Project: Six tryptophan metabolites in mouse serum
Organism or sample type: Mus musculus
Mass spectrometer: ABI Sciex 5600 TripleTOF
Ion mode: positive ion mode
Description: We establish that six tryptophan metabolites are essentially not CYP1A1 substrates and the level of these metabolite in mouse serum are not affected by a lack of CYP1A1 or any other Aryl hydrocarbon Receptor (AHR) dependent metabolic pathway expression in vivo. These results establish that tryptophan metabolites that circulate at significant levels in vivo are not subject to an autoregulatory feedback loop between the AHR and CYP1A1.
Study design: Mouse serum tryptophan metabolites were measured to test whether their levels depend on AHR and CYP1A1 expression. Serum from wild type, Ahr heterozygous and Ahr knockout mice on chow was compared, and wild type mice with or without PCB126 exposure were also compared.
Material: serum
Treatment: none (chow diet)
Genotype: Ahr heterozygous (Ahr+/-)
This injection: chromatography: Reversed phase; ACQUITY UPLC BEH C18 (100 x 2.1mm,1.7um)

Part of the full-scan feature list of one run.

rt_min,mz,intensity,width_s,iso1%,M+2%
0.22,113.0600,2.1e1,31,-,-
0.26,246.8628,5.9e1,41,-,-
0.26,69.0116,5.0e1,41,-,-
0.30,114.0913,5.7e1,39,-,-
0.30,263.8987,4.5e1,16,-,-
0.30,280.0937,3.8e1,13,-,-
0.35,177.9106,3.9e1,21,-,-
0.35,177.0548,3.1e1,31,-,-
0.39,332.2807,6.9e1,21,-,-
0.39,334.8706,3.9e1,31,-,-
0.39,281.0506,3.8e1,28,-,-
0.43,341.0934,9.1e1,34,-,-
0.43,385.3144,4.6e1,21,-,-
0.43,306.8916,4.4e1,10,-,-
0.48,134.0801,6.1e1,34,-,-
0.48,241.2527,5.1e1,31,-,-
0.48,158.1168,3.2e1,13,-,-
0.48,181.0855,2.9e1,31,-,-
0.48,237.8663,2.4e1,21,-,-
0.52,237.9380,9.8e1,18,-,-
0.52,276.8929,8.9e1,18,-,-
0.52,446.1204,7.9e1,18,-,-
0.52,234.9417,7.7e1,39,-,-
0.52,221.1523,6.4e1,26,-,-
0.52,184.0579,6.1e1,21,-,-
0.52,356.2812,6.1e1,31,-,-
0.52,229.1399,5.2e1,23,-,-
0.52,144.0642,5.2e1,23,-,-
0.52,313.8798,4.8e1,23,-,-
0.52,284.8338,4.5e1,21,-,-
0.52,91.0525,4.1e1,21,-,-
0.52,363.0748,4.1e1,31,-,-
0.52,393.2931,3.9e1,23,-,-
0.56,386.1496,5.2e1,28,-,-
0.56,315.1797,3.7e1,21,-,-
0.61,175.9784,3.6e1,21,-,-
0.61,226.9093,2.8e1,13,-,-
0.65,412.7638,6.7e1,23,-,-
0.65,60.0442,4.7e1,36,-,-
0.65,123.0433,4.0e1,36,-,-
0.65,131.1166,3.6e1,34,-,-
0.65,179.1043,3.4e1,16,-,-
0.65,90.9461,3.4e1,18,-,-
0.69,445.1190,1.7e2,23,-,-
0.69,307.0845,1.0e2,13,-,-
0.69,219.8998,6.3e1,28,-,-
0.69,275.1619,6.1e1,18,-,-
0.69,310.1130,6.0e1,16,-,-
0.69,285.8462,5.8e1,18,-,-
0.69,153.0578,4.4e1,26,-,-
0.69,56.9648,4.2e1,26,-,-
0.78,194.1171,5.9e2,13,-,-
0.78,182.9839,1.4e2,44,-,-
0.78,293.8536,1.4e2,39,-,-
0.78,239.0884,1.1e2,23,-,-
0.82,122.9634,2.8e2,10,-,-
0.82,355.1099,1.2e2,13,-,-
0.87,146.1643,4.6e2,10,-,-
0.87,303.8860,1.4e2,16,-,-
0.87,62.8659,7.8e1,10,-,-
0.99,191.0763,1.0e3,10,-,-
1.12,126.0228,9.8e2,8,-,-
1.12,127.0390,9.5e2,8,-,-
1.21,398.1362,4.8e2,23,-,-
1.30,61.0106,1.0e3,13,-,-
1.30,62.9898,1.0e3,13,-,-
1.30,451.0080,6.6e2,16,-,-
1.30,308.0882,6.3e2,16,-,-
1.30,216.0193,5.0e2,8,-,-
1.30,246.9323,4.1e2,13,-,-
1.30,65.9932,3.9e2,16,-,-
1.30,460.9656,3.2e2,31,-,-
1.30,81.6130,2.3e2,13,-,-
1.30,212.9958,1.3e2,16,-,-
1.34,78.7771,5.4e2,13,-,-
1.34,378.9397,2.9e2,21,-,-
1.34,189.1223,2.7e2,18,-,-
1.34,157.0109,2.4e2,16,-,-
1.34,84.0798,1.7e2,26,-,-
1.34,142.9476,1.6e2,13,-,-
1.34,144.0647,1.6e2,23,-,-
1.38,101.0033,1.1e3,16,-,-
1.38,190.9933,4.0e2,26,-,-
1.38,219.0704,2.1e2,18,-,-
1.38,106.8093,2.0e2,23,-,-
1.38,211.0696,1.6e2,10,-,-
1.43,130.0859,7.4e2,23,-,-
1.43,330.0750,4.5e2,28,-,-
1.43,270.9648,3.8e2,13,-,-
1.43,98.9838,3.2e2,34,-,-
1.43,139.0508,3.2e2,16,-,-
1.43,142.9379,2.5e2,10,-,-
1.43,171.0770,2.3e2,18,-,-
1.43,55.0542,2.2e2,18,-,-
1.43,156.0756,1.9e2,10,-,-
1.43,186.1115,1.8e2,10,-,-
1.47,407.2401,7.5e2,16,-,-
1.47,203.4814,6.2e2,16,-,-
1.47,135.0026,5.2e2,23,-,-
1.47,247.5149,4.4e2,18,-,-
1.47,380.0021,3.7e2,13,-,-
1.47,185.0330,3.3e2,10,-,-
1.47,131.9300,2.5e2,28,-,-
1.51,159.0278,8.4e2,26,-,-
1.51,172.0406,5.1e2,16,-,-
1.51,382.0201,4.1e2,36,-,-
1.51,309.0471,2.1e2,21,-,-
1.51,133.9647,1.8e2,18,-,-
1.51,72.9354,1.3e2,21,-,-
1.56,324.0120,9.6e2,21,-,-
1.56,325.0191,5.3e2,18,-,-
1.56,177.9920,4.7e2,18,-,-
1.56,157.9876,3.2e2,13,-,-
1.56,198.0395,3.1e2,18,-,-
1.56,310.0373,2.2e2,13,-,-
1.56,113.0213,2.2e2,16,-,-
1.56,383.0257,1.9e2,16,-,-
1.56,147.1142,1.5e2,23,-,-
1.56,127.0380,1.3e2,21,-,-
1.56,133.9259,1.1e2,10,-,-
1.60,426.0117,9.3e2,13,-,-
1.60,427.0172,9.3e2,18,-,-
1.60,113.9631,5.2e2,21,-,-
1.60,314.1216,4.3e2,26,-,-
1.60,53.0132,3.4e2,31,-,-
1.60,231.9886,3.0e2,21,-,-
1.60,111.0076,2.9e2,13,-,-
1.60,102.0556,2.2e2,18,-,-
1.60,335.9479,1.8e2,18,-,-
1.64,234.9893,1.1e3,16,-,-
1.64,104.0524,7.4e2,16,-,-
1.64,393.9843,6.4e2,21,-,-
1.64,287.9795,5.8e2,26,-,-
1.64,188.9840,5.3e2,13,-,-
1.64,333.9814,5.1e2,13,-,-
1.64,174.9934,3.5e2,13,-,-
1.64,190.9644,3.5e2,21,-,-
1.64,56.0492,2.9e2,23,-,-
1.64,185.9850,2.7e2,16,-,-
1.69,139.0020,5.6e2,16,-,-
1.69,162.1119,4.3e2,26,-,-
1.69,334.9628,4.2e2,10,-,-
1.69,129.0172,3.9e2,18,-,-
1.69,263.9567,2.6e2,13,-,-
1.69,116.9632,2.2e2,8,-,-
1.69,230.9900,2.2e2,18,-,-
1.69,110.9745,1.6e2,16,-,-
1.69,180.9345,1.6e2,16,-,-
1.69,143.9528,1.5e2,16,-,-
1.73,302.1219,6.7e2,13,-,-
1.73,230.0963,5.4e2,13,-,-
1.73,175.0232,3.1e2,18,-,-
1.73,136.0131,3.0e2,16,-,-
1.73,148.0416,3.0e2,18,-,-
1.73,201.9565,2.8e2,16,-,-
1.73,144.9582,1.6e2,18,-,-
1.73,68.9964,1.1e2,18,-,-
1.81,304.1515,7.1e2,23,-,-
1.81,343.1636,6.1e2,18,-,-
1.81,334.0456,5.7e2,18,-,-
1.81,84.0443,5.2e2,8,-,-
1.81,152.0312,4.4e2,13,-,-
1.81,381.0883,1.9e2,16,-,-
1.90,140.0683,3.4e2,23,-,-
1.90,185.0924,2.0e2,21,-,-
1.94,185.0413,4.7e2,13,-,-
1.94,62.8659,8.8e1,18,-,-
1.99,428.0784,1.0e3,8,-,-
2.03,176.0659,7.4e2,13,-,-
2.03,127.0376,6.0e2,13,-,-
2.03,149.0196,4.3e2,8,-,-
2.03,113.9631,4.2e2,34,-,-
2.03,134.1068,3.2e2,16,-,-
2.03,204.9791,2.8e2,13,-,-
2.03,164.9211,2.3e2,23,-,-
2.03,381.9693,2.3e2,16,-,-
2.07,143.9577,2.5e2,28,-,-
2.07,119.0878,1.2e2,16,-,-
2.12,203.9715,4.2e2,13,-,-
2.12,159.0674,3.6e2,23,-,-
2.12,167.4171,3.4e2,16,-,-
2.12,175.0869,2.6e2,39,-,-
2.12,249.1848,1.4e2,47,-,-
2.16,316.1361,1.1e3,10,-,-
2.16,128.0704,1.1e3,10,-,-
2.16,135.4484,4.5e2,16,-,-
2.16,383.9756,3.8e2,18,-,-
2.16,413.2686,2.0e2,16,-,-
2.16,133.9267,1.6e2,31,-,-
2.20,340.1621,4.8e2,10,-,-
2.20,97.9685,3.7e2,57,-,-
2.20,208.9434,3.5e2,13,-,-
2.20,164.9215,2.7e2,41,-,-
2.20,89.9394,2.6e2,16,-,-
2.20,72.9371,2.1e2,18,-,-
2.20,98.9619,1.3e2,13,-,-
2.20,142.9596,1.1e2,31,-,-
2.20,177.0560,1.1e2,23,-,-
2.20,73.9446,8.1e1,23,-,-
2.25,466.1073,5.9e2,8,-,-
2.25,122.9634,1.3e2,54,-,-
2.29,326.5909,3.8e2,10,-,-
2.29,641.1545,2.3e2,16,-,-
2.29,235.1689,5.8e1,36,-,-
2.29,63.9982,5.3e1,39,-,-
2.29,115.9630,5.0e1,31,-,-
2.33,343.0632,1.7e2,18,-,-
2.33,309.2050,1.5e2,36,-,-
2.33,195.9137,1.5e2,18,-,-
2.33,184.9856,9.8e1,23,-,-
2.33,154.9675,8.7e1,16,-,-
2.33,275.1607,7.1e1,39,-,-
2.33,301.0746,5.7e1,26,-,-
2.38,141.9583,1.1e3,60,-,-
2.38,153.0413,3.3e2,13,-,-
2.38,285.0824,3.1e2,10,-,-
2.38,383.1448,2.5e2,31,-,-
2.38,275.8899,1.4e2,31,-,-
2.38,182.0800,1.4e2,16,-,-
2.38,245.0790,1.3e2,16,-,-
2.38,310.8523,1.2e2,13,-,-
2.38,206.1171,1.1e2,10,-,-
2.38,99.9689,1.0e2,16,-,-
2.38,239.0921,9.8e1,26,-,-
2.38,185.1158,9.2e1,13,-,-
2.38,262.8896,8.6e1,23,-,-
2.38,128.9505,7.7e1,57,-,-
2.38,270.9678,6.9e1,41,-,-
2.38,147.0763,5.8e1,31,-,-
2.38,205.0865,4.8e1,21,-,-
2.42,258.1335,2.5e2,13,-,-
2.42,193.9216,1.8e2,39,-,-
2.42,347.1577,1.8e2,10,-,-
2.42,257.1485,1.3e2,36,-,-
2.42,234.9487,1.2e2,16,-,-
2.42,160.0958,1.2e2,10,-,-
2.42,345.8256,1.2e2,13,-,-
2.42,310.1143,6.4e1,34,-,-
2.42,69.0454,6.0e1,28,-,-
2.42,167.9172,5.3e1,28,-,-
2.46,469.1059,5.3e2,16,-,-
2.46,155.0812,2.2e2,10,-,-
2.46,296.1610,2.0e2,16,-,-
2.46,176.9299,8.0e1,13,-,-
2.46,56.9421,6.7e1,41,-,-
2.46,306.8532,5.1e1,21,-,-
2.51,75.0259,5.8e2,10,-,-
2.51,348.1768,2.7e2,13,26,-
2.51,367.1510,2.2e2,13,-,-
2.51,59.0489,1.4e2,44,-,-
2.51,55.9340,8.8e1,54,-,-
2.51,445.1208,6.3e1,28,-,-
2.51,157.9652,6.0e1,36,-,-
2.55,189.1025,7.9e2,13,13,-
2.55,204.9798,3.2e2,13,-,-
2.55,149.0206,2.4e2,16,-,-
2.55,189.0089,1.4e2,16,-,-
2.55,256.9420,1.3e2,10,-,-
2.55,230.1385,7.4e1,16,-,-
2.55,299.1382,6.2e1,21,-,-
2.55,285.2805,6.1e1,18,-,-
2.55,253.1793,4.7e1,13,-,-
2.55,175.9768,4.5e1,23,-,-
2.55,347.0674,3.2e1,16,-,-
2.59,157.0833,3.1e2,16,-,-
2.59,140.0678,2.6e2,34,-,-
2.59,383.1134,6.9e1,21,-,-
2.59,297.0818,4.5e1,18,-,-
2.64,284.8710,6.8e1,23,-,-
2.64,404.8229,6.7e1,26,-,-
2.64,202.9504,6.4e1,18,-,-
2.64,355.1107,5.5e1,23,-,-
2.68,323.0023,1.6e2,16,-,-
2.68,280.9955,1.4e2,47,-,-
2.68,233.9816,1.1e2,31,-,-
2.68,372.1032,1.0e2,39,-,-
2.68,257.2479,9.0e1,31,-,-
2.68,110.0083,7.9e1,36,-,-
2.68,145.9533,6.8e1,21,-,-
2.68,84.9599,6.8e1,49,-,-
2.68,258.8880,6.6e1,28,-,-
2.68,270.8902,6.4e1,26,-,-
2.68,156.0428,6.2e1,28,-,-
2.68,452.8994,5.8e1,21,-,-
2.72,182.9618,6.5e1,28,-,-
2.72,148.9325,4.3e1,10,-,-
2.72,145.1311,3.8e1,26,-,-
2.76,317.1371,4.1e2,10,-,-
2.76,398.0689,1.5e2,16,-,-
2.76,156.9638,1.0e2,21,-,-
2.76,339.1180,1.0e2,10,-,-
2.76,310.8470,7.8e1,21,-,-
2.76,160.1336,7.1e1,18,-,-
2.76,159.1141,6.7e1,23,-,-
2.81,193.1213,5.6e1,26,-,-
2.81,184.9841,4.1e1,13,-,-
2.85,194.1177,6.0e2,10,-,-
2.85,87.0438,3.8e2,10,-,-
2.85,204.1236,2.2e2,21,-,-
2.85,55.0078,1.4e2,36,-,-
2.85,392.2901,8.6e1,36,-,-
2.89,316.9849,8.1e1,26,-,-
2.94,285.1571,6.9e2,10,-,-
2.94,186.9574,1.6e2,23,-,-
2.94,130.0861,5.5e1,47,-,-
2.98,310.1756,2.7e2,10,-,-
2.98,122.0957,2.7e2,18,-,-
2.98,301.1413,2.2e2,10,-,-
2.98,341.0953,1.6e2,39,-,-
2.98,144.0665,1.4e2,34,-,-
2.98,114.9707,1.4e2,23,-,-
2.98,171.0636,1.3e2,16,-,-
2.98,291.9503,8.5e1,49,-,-
3.02,136.0748,4.6e2,21,-,-
3.02,372.0978,3.9e2,16,-,-
3.02,167.0699,2.8e2,13,-,-
3.02,146.0590,2.3e2,13,-,-
3.02,161.0963,1.2e2,21,-,-
3.02,136.0611,8.3e1,36,-,-
3.02,384.3111,7.2e1,49,-,-
3.07,291.1605,4.9e2,21,-,-
3.07,308.0874,3.4e2,26,-,-
3.07,199.1075,2.6e2,13,-,-
3.07,155.0810,7.8e1,13,-,-
3.07,281.0490,7.7e1,18,-,-
3.15,350.1216,9.4e2,8,-,-
3.15,193.9193,9.9e1,31,-,-
3.15,145.9298,9.5e1,65,-,-
3.15,128.9699,9.4e1,23,-,-
3.15,218.1112,9.3e1,16,-,-
3.15,206.1014,9.1e1,26,-,-
3.20,234.9464,2.3e2,36,-,-
3.20,229.0683,1.9e2,10,-,-
3.20,283.1273,1.5e2,18,-,-
3.20,413.2610,1.4e2,13,-,-
3.20,371.1048,9.9e1,21,-,-
3.20,115.9637,8.6e1,34,-,-
3.24,182.0817,1.4e2,28,-,-
3.28,53.0129,4.8e2,10,-,-
3.28,505.1033,3.1e2,10,-,-
3.28,313.1436,1.5e2,13,-,-
3.28,69.0139,7.3e1,16,-,-
3.33,359.1942,2.7e2,10,-,-
3.33,257.0986,1.4e2,10,-,-
3.33,309.2047,8.9e1,28,-,-
3.33,99.9680,4.7e1,23,-,-
3.41,185.0804,6.3e2,13,-,-
3.41,141.0544,5.0e2,8,-,-
3.41,113.0592,3.8e2,8,-,-
3.41,149.0590,2.3e2,10,-,-
3.41,374.1461,1.8e2,13,-,-
3.41,274.0137,1.7e2,16,-,-
3.41,121.0643,1.4e2,21,-,-
3.41,123.0440,1.3e2,41,-,-
3.41,302.0079,1.3e2,16,-,-
3.46,139.9627,4.5e1,23,-,-
3.50,102.0909,1.8e2,10,-,-
3.50,313.8724,9.5e1,16,-,-
3.50,114.0903,8.7e1,31,-,-
3.50,83.9969,8.4e1,16,-,-
3.50,159.9643,7.7e1,26,-,-
3.50,77.3430,7.7e1,28,-,-
3.50,215.1252,7.2e1,21,-,-
3.50,98.9621,4.9e1,16,-,-
3.50,292.1058,4.8e1,21,-,-
3.50,77.9984,3.9e1,18,-,-
3.54,155.0700,9.4e2,13,-,-
3.54,195.1220,6.5e2,10,-,-
3.54,262.8870,9.9e1,26,-,-
3.54,177.9474,9.8e1,21,-,-
3.54,382.8381,7.7e1,28,-,-
3.54,341.0907,7.0e1,13,-,-
3.54,53.8441,7.0e1,34,-,-
3.54,142.9608,6.5e1,28,-,-
3.54,110.9608,4.5e1,16,-,-
3.58,335.1281,3.1e2,10,-,-
3.58,332.0933,2.3e2,10,-,-
3.58,130.0503,9.7e1,28,-,-
3.58,81.9368,8.8e1,18,-,-
3.58,156.9651,7.1e1,39,-,-
3.58,202.9501,6.5e1,21,-,-
3.58,167.9154,6.2e1,16,-,-
3.63,199.0946,1.9e2,13,-,-
3.63,141.0911,1.5e2,16,-,-
3.63,236.9399,1.1e2,34,-,-
3.67,412.1699,6.2e2,10,-,-
3.67,254.1360,4.7e2,13,-,-
3.71,197.0784,3.0e2,26,-,-
3.71,165.0544,3.0e2,28,-,-
3.71,145.0496,6.9e1,21,-,-
3.76,236.9415,2.2e2,39,-,-
3.76,134.0806,8.9e1,67,-,-
3.80,160.0755,5.7e2,18,-,-
3.80,171.0627,3.4e2,8,-,-
3.80,373.1162,3.4e2,16,-,-
3.80,157.0833,1.9e2,21,-,-
3.80,61.0070,7.8e1,18,-,-
3.84,371.1061,1.8e2,18,-,-
3.89,276.9735,6.0e2,8,-,-
3.89,307.0827,5.2e2,10,-,-
